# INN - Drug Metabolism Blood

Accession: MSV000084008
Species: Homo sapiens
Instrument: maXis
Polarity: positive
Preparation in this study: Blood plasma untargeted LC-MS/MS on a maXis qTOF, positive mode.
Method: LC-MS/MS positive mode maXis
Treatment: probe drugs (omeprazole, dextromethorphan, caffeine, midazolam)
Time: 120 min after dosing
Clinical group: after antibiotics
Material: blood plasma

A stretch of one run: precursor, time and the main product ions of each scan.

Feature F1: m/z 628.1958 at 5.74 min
MZ	Relative intensity %
223.0634	32.93
224.0665	16.61
225.0578	16.04
331.1020	100.00
332.1102	17.20
343.0984	56.54
355.0699	77.83
357.0535	14.87
359.0254	16.04
371.1085	46.36
372.0972	32.93
373.0950	22.16
429.1001	27.42
430.0966	23.03

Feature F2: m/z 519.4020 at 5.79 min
MZ	Relative intensity %
124.0481	5.36
237.1423	12.36
239.1611	74.02
240.1433	5.22
240.1657	11.54
257.1751	5.49
303.2292	25.83
304.1830	5.63
307.2679	5.08
377.2773	14.15
391.3603	7.14
517.3108	7.42
517.3936	11.40
519.4024	100.00

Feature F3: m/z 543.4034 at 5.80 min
MZ	Relative intensity %
180.1464	2.92
219.0483	4.56
245.1570	3.28
262.1484	7.39
269.2481	3.10
285.2941	4.10
311.2922	3.83
354.1591	3.56
529.4304	3.19
540.5395	10.49
541.2282	3.56
541.3917	6.11
541.5443	5.84
543.4033	100.00

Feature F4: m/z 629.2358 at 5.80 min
MZ	Relative intensity %
226.9602	7.24
283.1049	14.49
287.0111	5.20
331.1016	100.00
332.1073	28.81
343.1020	57.62
344.1087	4.72
371.0976	9.29
460.9388	8.19
510.3645	5.36
569.3657	5.04
573.6072	5.04
627.2201	8.66
629.2368	86.91

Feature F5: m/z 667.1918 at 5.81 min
MZ	Relative intensity %
363.0416	10.14
381.0779	9.94
572.1526	24.34
588.1418	11.36
629.2288	16.03
631.1640	100.00
632.1670	88.04
633.1722	31.03
647.1463	10.35
649.1800	20.69
650.1765	14.60
663.1517	43.21
665.2553	11.16
667.1912	35.08

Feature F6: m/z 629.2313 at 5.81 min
MZ	Relative intensity %
199.0237	12.27
209.0114	8.05
299.0679	7.85
303.0728	9.45
319.0713	8.65
324.0026	9.66
327.2490	7.24
331.1034	100.00
332.1031	40.23
343.1028	16.30
344.1094	7.65
608.7610	12.27
627.2730	8.05
627.4058	9.25

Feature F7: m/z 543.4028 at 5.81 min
MZ	Relative intensity %
245.1484	10.79
256.2578	12.10
261.1428	30.52
303.2682	12.10
367.2386	10.79
376.7465	10.00
389.7601	9.21
438.1252	11.05
521.1499	11.58
529.0729	9.47
540.2573	10.79
540.5354	15.78
541.5405	28.96
543.4021	100.00

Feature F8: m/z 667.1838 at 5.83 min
MZ	Relative intensity %
339.1786	11.56
412.9865	13.59
590.1523	14.73
592.1616	13.59
602.1559	14.73
629.1691	14.73
631.1619	100.00
632.1649	50.29
633.1578	20.52
644.5787	11.27
649.1862	14.16
664.1501	39.89
664.1912	20.81
667.1779	21.96

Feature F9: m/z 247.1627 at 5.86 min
MZ	Relative intensity %
80.9470	4.28
107.0618	3.67
124.0569	3.91
124.0862	100.00
125.0871	11.13
145.9761	5.01
148.0887	6.23
165.1127	20.91
189.1208	2.93
194.1336	5.01
206.1358	11.25
230.1368	4.03
240.8658	3.79

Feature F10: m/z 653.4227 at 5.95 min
MZ	Relative intensity %
253.1094	18.31
264.0276	22.72
345.9044	12.20
367.1317	12.88
371.1736	20.00
372.1740	19.32
373.1928	26.44
375.2025	13.90
391.2017	100.00
393.1912	17.29
592.8286	12.54
650.4755	14.58
651.4322	12.88
653.4263	80.32

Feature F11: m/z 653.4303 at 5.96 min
MZ	Relative intensity %
149.0488	15.36
197.1342	14.38
373.1914	16.02
374.1832	12.74
375.1794	15.03
376.1828	14.38
389.1862	16.35
391.1987	100.00
392.2081	14.71
393.1890	13.40
442.6942	14.71
486.3675	14.38
608.2715	12.09
651.4848	18.30

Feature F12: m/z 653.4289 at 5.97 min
MZ	Relative intensity %
187.0033	19.68
223.8883	11.20
231.0416	11.20
240.0983	10.93
253.0687	10.93
256.0703	12.29
372.1798	10.93
373.1901	38.79
391.2004	100.00
393.1842	17.21
485.3535	12.57
632.6508	16.66
651.3872	12.29
653.4298	31.42

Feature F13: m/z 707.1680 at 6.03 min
MZ	Relative intensity %
184.0713	6.37
189.1648	3.78
353.9726	4.58
355.0704	10.64
357.0677	9.75
358.0687	5.08
372.8703	3.68
373.1103	6.96
429.0990	3.68
521.1420	5.08
541.1172	3.98
703.5212	4.88
704.5008	4.68
707.1711	100.00

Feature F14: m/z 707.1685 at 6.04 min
MZ	Relative intensity %
95.9284	2.00
190.8996	4.64
193.0720	2.53
225.0429	2.42
270.9741	2.90
287.0154	2.85
299.0624	3.63
357.0623	6.06
360.0325	2.48
373.0979	6.53
431.0905	5.22
446.1311	3.32
704.9351	2.27
707.1712	100.00

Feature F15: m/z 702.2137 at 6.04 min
MZ	Relative intensity %
223.0647	27.47
281.0526	22.53
299.0578	21.24
355.0722	100.00
356.0710	34.72
359.0281	22.80
371.0998	51.56
372.1046	21.50
373.1091	16.83
429.0912	35.50
430.0854	24.35
445.1226	20.98
446.1134	19.17
535.1846	17.10

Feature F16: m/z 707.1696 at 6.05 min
MZ	Relative intensity %
133.0129	3.33
150.0460	3.08
223.0667	3.58
268.9948	5.08
354.7983	3.08
355.0735	5.41
357.0623	5.91
362.0287	3.24
371.1051	6.07
372.1038	5.91
373.0932	6.65
445.1160	3.83
705.5264	3.33
707.1683	100.00

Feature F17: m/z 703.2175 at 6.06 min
MZ	Relative intensity %
184.0726	15.41
223.0652	57.18
225.0434	17.13
267.0016	16.44
281.0482	52.05
299.0594	18.49
355.0737	100.00
356.0609	22.61
359.0453	18.49
371.1008	40.06
429.0887	46.58
431.0645	20.54
445.1230	33.91
447.1301	20.54

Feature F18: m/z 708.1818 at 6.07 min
MZ	Relative intensity %
162.9025	87.19
167.1443	74.38
216.9244	84.61
267.9997	84.61
285.9088	100.00
345.1543	69.27
369.3532	82.08
374.0890	74.38
402.7313	84.61
517.3909	76.91
568.6915	100.00
647.9144	79.49
691.3172	79.49
691.6154	76.91

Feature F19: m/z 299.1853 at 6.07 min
MZ	Relative intensity %
158.9665	9.24
186.2222	8.53
203.8705	7.82
254.1893	8.06
257.2524	5.21
270.8824	6.16
299.1833	100.00

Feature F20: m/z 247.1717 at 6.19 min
MZ	Relative intensity %
80.9467	2.84
124.0879	100.00
125.0886	13.45
158.0220	3.03
165.1086	2.94
189.1132	3.69
197.9024	4.64
206.1410	6.63
235.8966	2.65
247.1680	22.25

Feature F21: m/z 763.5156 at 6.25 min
MZ	Relative intensity %
101.0712	41.19
183.8621	13.21
184.0740	100.00
214.9809	11.95
226.1214	10.06
356.7485	9.75
381.8776	9.75
400.7295	11.95
402.7347	10.06
474.8993	11.63
569.1130	11.00
591.9424	15.10
760.5487	27.66
761.5915	21.39

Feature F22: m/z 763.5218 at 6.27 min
MZ	Relative intensity %
101.0541	15.48
101.0701	100.00
102.1301	10.60
184.0739	71.92
185.0871	15.76
263.0056	11.18
474.7329	10.31
505.4271	11.75
668.1926	10.31
720.3766	10.60
721.0881	10.31
760.5837	33.52
760.9621	10.31
761.5947	24.35

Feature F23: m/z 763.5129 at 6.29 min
MZ	Relative intensity %
101.0705	100.00
102.0726	8.14
103.0688	4.48
184.0728	25.12
284.8121	6.25
322.7874	4.24
387.2102	4.01
427.8943	3.89
592.5085	3.89
607.3765	4.60
739.3063	5.31
760.2028	4.01
760.5734	10.38
761.5941	19.81

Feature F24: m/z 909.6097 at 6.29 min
MZ	Relative intensity %
80.9425	8.97
124.0880	32.06
125.0875	10.33
218.9236	10.05
233.0812	11.96
247.1672	100.00
248.1755	8.42
387.1092	10.33
428.7945	13.85
432.8650	11.96
547.4599	9.24
685.4378	14.67
865.3118	10.60
906.6978	10.05

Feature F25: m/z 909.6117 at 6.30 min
MZ	Relative intensity %
124.0886	25.49
219.9056	7.12
240.9634	8.11
247.1666	100.00
248.1726	29.05
281.1052	6.72
321.2561	8.11
611.6531	6.72
620.5361	8.11
685.4620	7.90
686.4444	8.50
687.9165	7.12
808.0179	7.12
843.6900	7.12

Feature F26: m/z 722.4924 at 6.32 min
MZ	Relative intensity %
439.2012	2.60
551.3290	4.52
552.3242	3.15
607.3868	2.91
663.4481	13.60
664.4600	7.64
685.4381	100.00
686.4393	25.76
687.4281	3.01

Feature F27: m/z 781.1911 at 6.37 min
MZ	Relative intensity %
116.0829	6.34
124.0875	11.83
184.0746	41.55
197.0851	6.76
225.9996	6.34
287.0113	9.01
299.0672	6.62
356.0806	7.75
373.1022	10.71
429.0963	5.91
446.1180	6.90
600.1894	6.06
663.4523	10.00
781.1918	100.00

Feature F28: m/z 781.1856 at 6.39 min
MZ	Relative intensity %
184.0726	21.40
225.0369	5.68
269.0045	6.77
281.0497	8.56
299.0640	8.48
355.0726	7.32
356.0757	9.96
357.0728	12.30
361.0289	7.32
371.1028	14.25
372.1105	13.31
373.1063	11.99
447.1219	5.84
781.1887	100.00

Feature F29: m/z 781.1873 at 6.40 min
MZ	Relative intensity %
184.0716	5.46
286.0013	3.45
298.0822	3.83
343.0160	5.27
355.0698	4.77
357.0705	5.27
361.0220	3.58
371.0991	7.03
372.1016	8.72
373.1062	3.76
432.0914	3.70
447.1172	4.20
449.1170	3.45
781.1873	100.00

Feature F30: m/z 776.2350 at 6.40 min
MZ	Relative intensity %
281.0480	29.49
297.0810	30.69
299.0600	44.85
342.0161	17.99
355.0726	92.04
356.0717	28.03
357.0609	17.41
371.1017	100.00
372.0916	22.72
373.1057	28.91
429.0937	20.95
445.1231	63.43
446.1165	18.29
504.0990	20.35

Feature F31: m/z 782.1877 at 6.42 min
MZ	Relative intensity %
124.0870	8.94
181.0983	4.58
184.0726	29.62
281.0487	5.92
300.0620	4.81
355.0732	6.04
357.0696	7.71
358.0768	7.04
371.1063	4.58
372.1060	6.15
373.0994	13.18
403.7433	4.81
447.1180	9.72
782.1876	100.00

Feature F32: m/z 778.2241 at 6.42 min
MZ	Relative intensity %
223.0647	29.83
297.0812	30.22
299.0641	58.54
300.0612	28.69
341.0135	23.65
342.7765	23.65
355.0703	100.00
356.0648	60.45
357.0658	24.41
361.0256	33.33
371.1054	94.58
372.1078	27.91
429.0896	41.09
445.1226	39.92

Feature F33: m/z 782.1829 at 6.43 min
MZ	Relative intensity %
106.9430	11.82
124.0888	24.93
184.0740	69.39
276.8662	11.82
284.8150	13.87
295.1853	11.56
297.0757	11.82
372.1001	13.62
372.3964	10.79
373.1061	29.31
400.7386	12.85
446.1206	11.05
570.8860	11.31
782.1931	100.00

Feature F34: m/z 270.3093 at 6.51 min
MZ	Relative intensity %
132.9882	46.15
154.0137	50.00
186.2176	100.00

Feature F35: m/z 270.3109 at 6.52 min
MZ	Relative intensity %
80.9397	76.04
83.0826	71.70
184.8925	80.45
189.1162	100.00
254.2454	60.83

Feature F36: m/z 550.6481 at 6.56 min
MZ	Relative intensity %
80.9456	100.00
158.9584	51.51
216.9221	62.10
250.1720	53.02
288.8536	54.54
295.2949	56.05
299.1211	56.05
299.3466	53.02
336.8558	51.51
412.1760	54.54
419.7903	56.05
482.0292	53.02
510.9149	51.51
515.4269	66.68

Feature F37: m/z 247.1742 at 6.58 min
MZ	Relative intensity %
80.9457	10.54
123.9046	4.61
124.0856	100.00
124.1249	2.50
125.0880	5.27
148.0869	2.64
190.1116	4.87
201.8930	2.37
206.1338	3.42
230.1410	2.64
247.1756	13.31

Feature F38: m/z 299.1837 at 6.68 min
MZ	Relative intensity %
90.9770	15.22
162.9029	7.24
162.9967	4.35
169.0597	6.52
184.8901	5.55
239.1205	6.04
255.1803	7.24
299.1854	100.00

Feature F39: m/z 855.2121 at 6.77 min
MZ	Relative intensity %
107.9667	18.71
222.0924	13.27
297.0700	15.65
300.0697	11.57
355.0703	32.98
356.0687	41.16
357.0649	25.51
359.0270	15.31
360.0323	18.37
371.1046	14.97
373.1057	27.88
445.1295	24.83
447.1133	28.22
855.2035	100.00

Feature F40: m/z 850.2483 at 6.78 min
MZ	Relative intensity %
223.0674	34.64
225.0431	18.81
281.0513	40.84
299.0608	18.81
355.0697	94.53
356.0756	43.07
357.0668	21.53
359.0296	26.00
371.1018	100.00
372.0939	38.11
373.1012	41.33
429.0889	22.52
430.1052	19.06
445.1223	53.71

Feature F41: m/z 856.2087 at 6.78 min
MZ	Relative intensity %
190.9042	11.83
210.8945	9.34
226.0404	13.07
269.0019	10.58
283.0499	12.45
285.0147	9.75
297.0850	12.25
355.0697	22.83
356.0674	10.58
358.0701	20.33
431.0852	16.60
447.1147	11.83
803.2216	13.49
856.2068	100.00

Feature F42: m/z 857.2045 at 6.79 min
MZ	Relative intensity %
149.0434	9.60
208.0317	4.95
208.9832	5.10
286.0840	6.45
290.8245	5.25
300.0628	8.85
352.7966	4.95
356.0715	7.20
358.0585	6.90
559.4637	6.15
735.4851	5.70
855.1267	8.40
855.2101	100.00
857.2087	70.94

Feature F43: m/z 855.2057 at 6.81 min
MZ	Relative intensity %
223.0642	8.60
297.0844	9.44
355.0728	24.11
356.0749	19.73
357.0682	15.69
358.0721	17.03
359.0279	11.98
371.1027	25.98
372.0921	14.84
373.1032	7.59
374.1055	9.11
431.0787	13.16
446.1142	14.33
855.2060	100.00

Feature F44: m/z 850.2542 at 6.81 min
MZ	Relative intensity %
223.0641	44.02
281.0498	40.16
299.0676	52.98
341.0223	30.35
355.0733	76.07
356.0576	33.33
357.0671	48.71
359.0302	38.04
362.0307	25.63
369.3656	26.49
371.1035	100.00
372.1032	23.93
445.1245	34.18
446.1322	28.20

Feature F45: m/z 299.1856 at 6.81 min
MZ	Relative intensity %
90.9763	9.78
107.9455	4.89
121.1009	5.87
149.0938	10.02
162.9085	6.60
184.8812	10.02
186.2193	9.53
299.1849	100.00

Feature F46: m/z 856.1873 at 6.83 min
MZ	Relative intensity %
251.9654	39.51
267.0030	76.56
280.8472	50.61
282.9366	39.51
355.0684	100.00
356.0677	61.72
357.0684	87.62
372.1100	49.39
373.0976	39.51
416.0290	43.20
432.0890	58.03
518.9771	39.51
530.7567	45.70
853.6560	40.74

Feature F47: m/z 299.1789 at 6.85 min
MZ	Relative intensity %
80.9474	5.53
90.9742	6.03
153.1358	5.53
162.0439	9.55
180.1501	11.81
236.8882	6.28
253.1784	10.55
254.0150	8.54
255.9128	7.04
283.1762	11.05
299.1821	100.00

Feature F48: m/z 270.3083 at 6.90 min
MZ	Relative intensity %
156.9821	48.62
184.8911	91.88
186.2269	83.76
228.0726	67.53
242.2504	100.00

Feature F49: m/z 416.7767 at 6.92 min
MZ	Relative intensity %
80.9472	100.00
82.9425	7.54
108.0451	8.66
119.0835	9.78
127.0379	9.50
137.0850	8.38
213.0104	10.06
234.9103	10.89
271.1607	8.94
275.1690	13.96
278.7978	7.82
332.9781	7.82
381.1691	8.94
387.1759	8.10

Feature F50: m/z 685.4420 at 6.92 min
MZ	Relative intensity %
160.9657	2.36
172.1155	3.99
190.9048	5.26
208.8938	3.00
224.9497	3.09
236.9938	2.54
321.1257	3.00
346.9654	3.45
348.7880	3.27
422.8377	3.00
430.7974	3.63
519.2624	2.90
682.4282	2.72
685.4398	100.00

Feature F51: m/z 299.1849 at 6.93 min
MZ	Relative intensity %
80.9478	21.56
85.9973	8.69
90.9757	18.26
154.1858	10.18
175.0057	10.78
233.8948	7.78
253.1797	8.98
297.2225	8.08
299.1855	100.00

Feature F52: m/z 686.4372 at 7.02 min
MZ	Relative intensity %
198.0198	5.61
218.9179	7.24
263.0150	4.43
264.8470	4.87
301.9456	7.24
337.1121	4.43
374.8283	5.91
379.8993	4.28
380.8565	4.73
399.0388	5.76
447.3099	4.87
583.1870	5.32
591.1382	4.43
686.4327	100.00

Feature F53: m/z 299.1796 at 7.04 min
MZ	Relative intensity %
80.9495	100.00
90.9674	43.07
90.9802	62.05
100.0742	94.78
183.9572	46.54
253.1738	36.20
297.2993	72.39
297.3317	39.63

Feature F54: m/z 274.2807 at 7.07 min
MZ	Relative intensity %
198.1492	11.11
229.0342	8.15
241.0806	8.15
254.2493	7.16
256.2527	5.68
260.8945	8.64
274.2770	100.00

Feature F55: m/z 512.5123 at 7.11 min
MZ	Relative intensity %
190.8993	15.23
206.8918	10.79
209.9911	14.92
216.9197	10.16
225.2396	11.74
226.9500	9.52
254.2499	10.16
256.2632	25.71
299.3078	21.58
300.1259	11.43
345.2373	9.52
410.9837	9.20
510.4721	11.43
512.5049	100.00

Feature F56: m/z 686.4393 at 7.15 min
MZ	Relative intensity %
80.9462	7.34
90.9737	19.99
158.9620	8.61
190.9092	8.35
193.9920	7.60
215.0887	8.10
272.9736	9.62
274.7953	11.14
395.8096	14.17
501.0795	8.86
553.6942	7.85
684.4586	10.63
684.5471	11.65
686.4352	100.00

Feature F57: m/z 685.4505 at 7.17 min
MZ	Relative intensity %
184.8921	95.20
190.9988	61.28
213.0071	56.47
224.8767	59.70
375.0986	58.08
401.7302	69.36
467.8130	56.47
480.8558	58.08
489.0551	59.70
559.9300	100.00
569.3771	56.47
646.1488	58.08
665.4606	59.70
683.4307	59.70

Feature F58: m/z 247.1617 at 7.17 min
MZ	Relative intensity %
80.9456	13.85
83.0599	6.18
124.0604	6.37
124.0861	100.00
124.1369	4.87
125.0894	28.83
126.0840	6.18
148.0860	11.99
165.1118	5.99
189.1091	4.68
206.1328	7.49
207.1459	4.31
247.1625	13.85

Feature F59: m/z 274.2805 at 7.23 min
MZ	Relative intensity %
80.9455	85.71
90.9745	100.00
102.0886	97.13
206.8962	57.14
247.1637	60.01
256.2578	82.85
271.1642	100.00
272.3186	77.11

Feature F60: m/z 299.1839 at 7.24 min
MZ	Relative intensity %
80.9484	8.24
107.9660	9.89
169.0648	6.87
182.8964	7.69
253.1712	8.79
255.1309	10.71
282.2798	8.24
299.1835	100.00
